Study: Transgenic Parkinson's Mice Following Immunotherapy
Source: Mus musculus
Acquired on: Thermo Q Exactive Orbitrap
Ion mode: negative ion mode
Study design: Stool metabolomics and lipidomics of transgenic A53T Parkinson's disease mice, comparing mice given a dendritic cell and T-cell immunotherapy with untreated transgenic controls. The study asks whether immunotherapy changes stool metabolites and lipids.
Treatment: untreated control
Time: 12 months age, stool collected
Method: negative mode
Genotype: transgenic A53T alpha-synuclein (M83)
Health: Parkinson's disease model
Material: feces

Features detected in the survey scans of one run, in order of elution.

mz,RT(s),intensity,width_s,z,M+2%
371.900,2,5.6e4,10,-,-
343.905,2,5.5e4,10,-,-
293.884,2,4.7e4,6,-,-
316.893,2,1.6e4,1,-,-
470.798,3,1.8e4,8,-,-
394.967,3,3.6e4,3,-,-
223.798,3,2.4e4,16,-,-
461.808,3,2.2e4,11,-,-
299.817,4,5.1e4,15,-,-
233.890,4,4.4e4,15,-,-
612.805,4,2.0e4,9,-,-
301.815,4,6.2e4,11,-,-
211.887,4,3.4e4,11,-,-
388.797,4,2.5e4,9,-,-
377.834,4,2.4e4,12,-,-
556.814,4,1.9e4,6,-,-
537.827,4,1.4e4,6,-,-
746.785,4,1.4e4,5,-,-
793.723,5,2.1e4,11,-,-
386.799,5,2.1e4,5,-,-
474.867,5,2.0e4,13,-,-
882.762,5,1.6e4,4,-,-
315.956,5,4.2e4,16,-,-
679.797,5,1.4e4,4,-,-
386.785,5,1.3e4,3,-,-
230.766,5,6.5e4,12,-,-
471.836,5,4.0e4,9,-,-
464.883,5,3.4e4,15,-,-
236.759,5,3.0e4,11,-,-
611.809,5,2.4e4,14,-,-
394.948,5,2.1e4,7,-,-
474.836,5,1.8e4,8,-,-
462.768,5,1.6e4,4,-,-
460.770,5,1.4e4,7,-,-
538.787,6,3.8e4,14,-,-
307.856,6,2.0e4,13,-,-
221.800,6,1.9e4,13,-,-
456.861,6,1.7e4,5,-,-
248.943,6,1.4e4,3,-,-
225.796,6,1.3e4,4,-,-
875.744,6,1.3e4,2,-,-
379.831,6,2.1e4,8,-,-
375.843,6,1.6e4,5,-,-
554.872,6,6.5e4,13,-,-
579.818,6,4.8e4,8,-,-
394.808,6,4.5e4,7,-,-
530.738,6,3.6e4,7,-,-
590.802,6,2.4e4,7,-,-
754.739,6,2.3e4,10,-,-
461.828,6,2.1e4,8,-,-
424.875,6,2.1e4,14,-,-
248.919,6,1.9e4,7,-,-
275.906,7,6.5e4,11,-,-
434.809,7,6.0e4,14,-,-
623.864,7,2.7e4,14,-,-
298.943,7,2.0e4,16,-,-
411.880,7,1.9e4,10,-,-
618.799,7,1.9e4,13,-,-
486.886,7,1.9e4,6,-,-
436.807,7,1.8e4,10,-,-
520.820,7,1.8e4,7,-,-
620.865,7,1.8e4,14,-,-
421.836,7,1.7e4,8,-,-
489.824,7,6.1e4,11,-,-
460.810,7,4.3e4,13,-,-
320.886,7,3.8e4,11,-,-
625.798,7,3.6e4,14,-,-
443.831,7,3.1e4,10,-,-
300.893,7,2.5e4,5,-,-
324.943,7,2.1e4,13,-,-
686.751,7,1.9e4,6,-,-
738.768,7,1.7e4,12,-,-
570.805,7,1.7e4,10,-,-
226.989,7,1.3e4,4,-,-
336.859,8,6.4e4,11,-,-
470.837,8,5.9e4,11,-,-
291.902,8,4.9e4,10,-,-
302.819,8,2.5e4,15,-,-
318.953,8,2.4e4,7,-,-
548.816,8,2.2e4,9,-,-
503.799,8,1.9e4,7,-,-
555.815,8,1.8e4,4,-,-
550.812,8,1.6e4,6,-,-
286.958,8,5.0e4,15,-,-
220.966,8,3.6e4,9,-,-
394.961,8,3.4e4,5,-,-
394.933,8,2.9e4,15,-,-
214.926,8,2.9e4,16,-,-
303.812,8,2.8e4,11,-,-
810.775,8,2.6e4,14,-,-
235.888,8,2.0e4,14,-,-
680.738,8,1.8e4,9,-,-
736.832,8,1.4e4,2,-,-
616.803,8,3.1e4,14,-,-
511.816,8,3.0e4,14,-,-
822.727,8,2.1e4,13,-,-
479.795,8,1.6e4,9,-,-
395.099,8,1.5e4,10,-,-
890.715,8,1.4e4,5,-,-
356.999,9,5.8e4,14,-,-
